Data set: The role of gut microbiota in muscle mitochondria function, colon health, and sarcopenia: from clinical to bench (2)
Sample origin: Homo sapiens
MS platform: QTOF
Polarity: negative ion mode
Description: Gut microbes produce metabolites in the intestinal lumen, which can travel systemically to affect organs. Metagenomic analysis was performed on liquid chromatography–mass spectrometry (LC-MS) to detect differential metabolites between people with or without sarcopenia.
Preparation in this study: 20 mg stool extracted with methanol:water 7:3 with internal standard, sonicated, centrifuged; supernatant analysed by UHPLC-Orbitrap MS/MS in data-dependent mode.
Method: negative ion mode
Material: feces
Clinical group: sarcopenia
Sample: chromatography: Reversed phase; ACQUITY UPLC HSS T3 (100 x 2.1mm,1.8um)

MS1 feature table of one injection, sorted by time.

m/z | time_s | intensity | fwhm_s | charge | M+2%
263.044 | 78 | 6.1e2 | 4 | - | -
365.043 | 78 | 5.4e2 | 3 | - | -
409.979 | 78 | 4.2e2 | 2 | - | -
202.072 | 78 | 1.1e3 | 4 | - | -
260.091 | 78 | 5.7e2 | 2 | - | -
391.937 | 78 | 5.0e2 | 3 | - | -
380.062 | 78 | 4.6e2 | 3 | - | -
351.931 | 78 | 4.3e2 | 2 | - | -
387.909 | 78 | 4.2e2 | 2 | - | -
197.045 | 78 | 4.2e2 | 8 | - | -
393.893 | 78 | 3.7e2 | 38 | - | -
389.905 | 78 | 3.6e2 | 3 | - | -
185.046 | 78 | 3.0e2 | 5 | - | -
283.069 | 79 | 6.6e2 | 4 | - | -
153.032 | 79 | 5.3e2 | 4 | - | -
345.081 | 79 | 4.7e2 | 4 | - | -
271.082 | 79 | 9.2e2 | 16 | - | -
227.904 | 79 | 8.5e2 | 6 | - | -
201.124 | 79 | 6.7e2 | 5 | - | -
232.082 | 79 | 4.0e2 | 5 | - | -
514.891 | 79 | 3.2e2 | 5 | - | -
229.902 | 79 | 3.2e2 | 3 | - | -
323.055 | 79 | 3.1e2 | 6 | - | -
269.071 | 79 | 3.0e2 | 2 | - | -
285.071 | 80 | 5.0e2 | 6 | - | -
150.042 | 80 | 4.5e2 | 4 | - | -
555.134 | 80 | 4.2e2 | 2 | - | -
87.009 | 80 | 4.0e2 | 25 | - | -
271.930 | 80 | 3.9e2 | 3 | - | -
192.033 | 80 | 3.6e2 | 2 | - | -
231.051 | 80 | 3.4e2 | 4 | - | -
228.052 | 80 | 2.6e2 | 4 | - | -
364.124 | 81 | 1.1e3 | 4 | - | -
241.071 | 81 | 3.9e2 | 4 | - | -
392.119 | 82 | 5.9e2 | 6 | - | -
156.067 | 82 | 4.5e2 | 4 | - | -
244.082 | 82 | 3.6e2 | 5 | - | -
133.015 | 82 | 3.4e2 | 5 | - | -
181.037 | 83 | 6.7e2 | 5 | - | -
261.042 | 83 | 3.0e2 | 3 | - | -
243.897 | 84 | 6.5e2 | 14 | - | -
413.109 | 84 | 3.8e2 | 29 | - | -
232.975 | 84 | 2.9e2 | 5 | - | -
129.056 | 84 | 4.6e2 | 11 | - | -
249.080 | 84 | 3.4e2 | 3 | - | -
215.140 | 85 | 9.4e2 | 8 | - | -
125.874 | 85 | 1.4e3 | 33 | - | -
197.903 | 85 | 2.6e2 | 6 | - | -
125.036 | 86 | 1.1e3 | 4 | - | -
157.863 | 86 | 3.8e2 | 3 | - | -
281.248 | 86 | 3.0e2 | 13 | - | -
144.066 | 86 | 8.1e2 | 6 | - | -
203.887 | 86 | 3.7e2 | 9 | - | -
135.031 | 87 | 1.3e3 | 6 | - | -
187.108 | 87 | 3.9e2 | 4 | - | -
158.847 | 87 | 3.2e2 | 8 | - | -
98.957 | 87 | 1.7e3 | 184 | - | -
287.054 | 87 | 4.9e2 | 4 | - | -
145.051 | 88 | 6.0e2 | 9 | - | -
384.934 | 88 | 3.8e2 | 22 | - | -
110.985 | 88 | 3.4e2 | 4 | - | -
201.835 | 88 | 3.4e2 | 14 | - | -
153.042 | 88 | 8.6e2 | 6 | - | -
114.056 | 88 | 5.3e2 | 18 | - | -
370.098 | 88 | 4.0e2 | 4 | - | -
197.048 | 88 | 3.7e2 | 5 | - | -
115.040 | 88 | 2.3e2 | 3 | - | -
495.169 | 89 | 9.0e2 | 5 | - | -
307.103 | 89 | 6.1e2 | 5 | - | -
167.909 | 89 | 3.2e2 | 4 | - | -
302.065 | 90 | 7.2e2 | 6 | - | -
255.135 | 90 | 6.3e2 | 4 | - | -
150.042 | 90 | 4.9e2 | 5 | - | -
220.846 | 90 | 2.9e2 | 4 | - | -
289.093 | 90 | 4.8e2 | 8 | - | -
329.086 | 90 | 4.7e2 | 4 | - | -
468.150 | 90 | 4.5e2 | 7 | - | -
97.961 | 90 | 3.8e2 | 35 | - | -
157.061 | 90 | 3.1e2 | 8 | - | -
133.015 | 90 | 3.0e2 | 7 | - | -
89.025 | 90 | 3.0e2 | 5 | - | -
514.892 | 90 | 2.9e2 | 6 | - | -
325.068 | 90 | 2.9e2 | 7 | - | -
187.007 | 91 | 5.8e2 | 6 | - | -
348.039 | 91 | 3.8e2 | 4 | - | -
277.904 | 92 | 5.5e2 | 5 | - | -
331.960 | 92 | 5.2e2 | 3 | - | -
239.931 | 93 | 1.1e3 | 5 | - | -
263.976 | 93 | 7.1e2 | 4 | - | -
241.928 | 93 | 5.2e2 | 5 | - | -
182.897 | 93 | 4.4e2 | 4 | - | -
138.056 | 93 | 3.4e2 | 7 | - | -
309.913 | 93 | 3.3e2 | 2 | - | -
175.062 | 93 | 3.0e2 | 5 | - | -
253.861 | 93 | 1.2e3 | 5 | - | -
251.863 | 93 | 1.2e3 | 5 | - | -
215.093 | 93 | 9.8e2 | 7 | - | -
189.041 | 93 | 8.2e2 | 7 | - | -
271.939 | 93 | 6.7e2 | 3 | - | -
202.861 | 93 | 5.6e2 | 6 | - | -
307.915 | 93 | 4.3e2 | 2 | - | -
197.922 | 93 | 2.7e2 | 3 | - | -
200.863 | 94 | 8.6e2 | 6 | - | -
275.907 | 94 | 6.9e2 | 5 | - | -
255.858 | 94 | 4.5e2 | 4 | - | -
257.077 | 94 | 6.1e2 | 5 | - | -
156.067 | 94 | 5.3e2 | 7 | - | -
219.882 | 94 | 4.2e2 | 3 | - | -
182.044 | 95 | 7.7e2 | 9 | - | -
380.065 | 95 | 3.5e2 | 4 | - | -
381.035 | 95 | 3.0e2 | 3 | - | -
188.093 | 96 | 5.9e2 | 27 | - | -
138.031 | 96 | 5.7e2 | 4 | - | -
317.106 | 97 | 4.4e2 | 4 | - | -
267.073 | 97 | 4.3e2 | 6 | - | -
277.086 | 97 | 4.1e2 | 7 | - | -
195.933 | 97 | 3.8e2 | 13 | - | -
198.907 | 97 | 3.1e2 | 7 | - | -
180.831 | 97 | 2.4e2 | 4 | - | -
539.140 | 98 | 6.0e2 | 5 | - | -
201.024 | 98 | 5.0e2 | 4 | - | -
210.900 | 98 | 4.1e2 | 26 | - | -
161.045 | 98 | 3.0e2 | 10 | - | -
178.834 | 98 | 9.3e2 | 54 | - | -
214.880 | 98 | 3.8e2 | 16 | - | -
228.088 | 99 | 6.2e2 | 7 | - | -
201.889 | 99 | 6.1e2 | 42 | - | -
243.897 | 99 | 5.3e2 | 42 | - | -
227.904 | 99 | 3.7e2 | 12 | - | -
186.856 | 99 | 3.0e2 | 6 | - | -
122.894 | 99 | 1.2e3 | 108 | - | -
103.920 | 99 | 8.6e2 | 113 | - | -
225.930 | 99 | 7.4e2 | 62 | - | -
170.884 | 99 | 5.3e2 | 124 | - | -
203.886 | 99 | 4.3e2 | 8 | - | -
165.913 | 100 | 6.4e2 | 61 | - | -
121.923 | 100 | 3.0e2 | 3 | - | -
291.988 | 100 | 6.5e2 | 52 | - | -
124.891 | 100 | 4.6e2 | 30 | - | -
335.065 | 100 | 2.9e2 | 3 | - | -
249.978 | 101 | 1.5e3 | 76 | - | -
168.887 | 101 | 9.5e2 | 116 | - | -
224.826 | 101 | 5.7e2 | 47 | - | -
223.846 | 101 | 5.6e2 | 33 | - | -
244.129 | 101 | 4.6e2 | 12 | - | -
192.958 | 101 | 4.2e2 | 22 | - | -
387.140 | 102 | 1.1e3 | 8 | - | -
302.066 | 102 | 8.1e2 | 3 | - | -
555.134 | 102 | 5.2e2 | 3 | - | -
390.953 | 102 | 5.0e2 | 3 | - | -
260.092 | 102 | 4.0e2 | 4 | - | -
394.113 | 103 | 1.6e3 | 5 | 1 | -
257.897 | 103 | 7.6e2 | 5 | - | -
329.085 | 103 | 4.5e2 | 2 | - | -
392.951 | 103 | 4.1e2 | 2 | - | -
231.977 | 103 | 4.0e2 | 3 | - | -
266.088 | 103 | 3.2e2 | 2 | - | -
291.877 | 103 | 1.2e3 | 5 | - | -
134.047 | 103 | 1.2e3 | 4 | - | -
201.124 | 103 | 9.7e2 | 6 | - | -
571.130 | 103 | 4.6e2 | 3 | - | -
326.111 | 103 | 3.9e2 | 2 | - | -
181.053 | 103 | 2.9e2 | 2 | - | -
215.056 | 103 | 2.9e2 | 5 | - | -
255.899 | 104 | 1.2e3 | 5 | - | -
293.874 | 104 | 1.1e3 | 5 | - | -
113.025 | 104 | 7.6e2 | 6 | - | -
69.035 | 104 | 5.7e2 | 5 | - | -
232.975 | 104 | 4.5e2 | 54 | - | -
250.983 | 104 | 4.4e2 | 4 | - | -
295.870 | 104 | 4.1e2 | 4 | - | -
153.017 | 104 | 3.2e2 | 3 | - | -
144.066 | 104 | 5.7e2 | 14 | - | -
237.062 | 104 | 4.8e2 | 2 | - | -
241.919 | 104 | 4.1e2 | 4 | - | -
217.119 | 105 | 5.7e2 | 7 | - | -
154.998 | 105 | 4.4e2 | 6 | - | -
289.093 | 105 | 4.0e2 | 6 | - | -
235.064 | 105 | 3.6e2 | 3 | - | -
223.844 | 105 | 3.2e2 | 4 | - | -
199.061 | 105 | 3.1e2 | 5 | - | -
110.985 | 105 | 2.9e2 | 6 | - | -
237.098 | 105 | 5.8e2 | 3 | - | -
197.068 | 105 | 3.7e2 | 3 | - | -
111.009 | 106 | 5.9e2 | 7 | - | -
611.134 | 106 | 5.6e2 | 5 | - | -
239.056 | 106 | 5.7e2 | 4 | - | -
89.025 | 106 | 3.0e2 | 7 | - | -
415.027 | 107 | 4.7e2 | 21 | - | -
59.015 | 107 | 4.1e2 | 13 | - | -
141.056 | 107 | 3.0e2 | 4 | - | -
173.045 | 107 | 2.3e2 | 3 | - | -
310.115 | 108 | 7.9e2 | 3 | - | -
284.021 | 108 | 4.7e2 | 4 | - | -
121.923 | 108 | 3.1e2 | 7 | - | -
287.075 | 108 | 2.9e2 | 2 | - | -
367.012 | 108 | 4.9e2 | 15 | - | -
374.961 | 108 | 4.5e2 | 3 | - | -
249.049 | 108 | 4.4e2 | 3 | - | -
286.070 | 108 | 4.3e2 | 3 | - | -
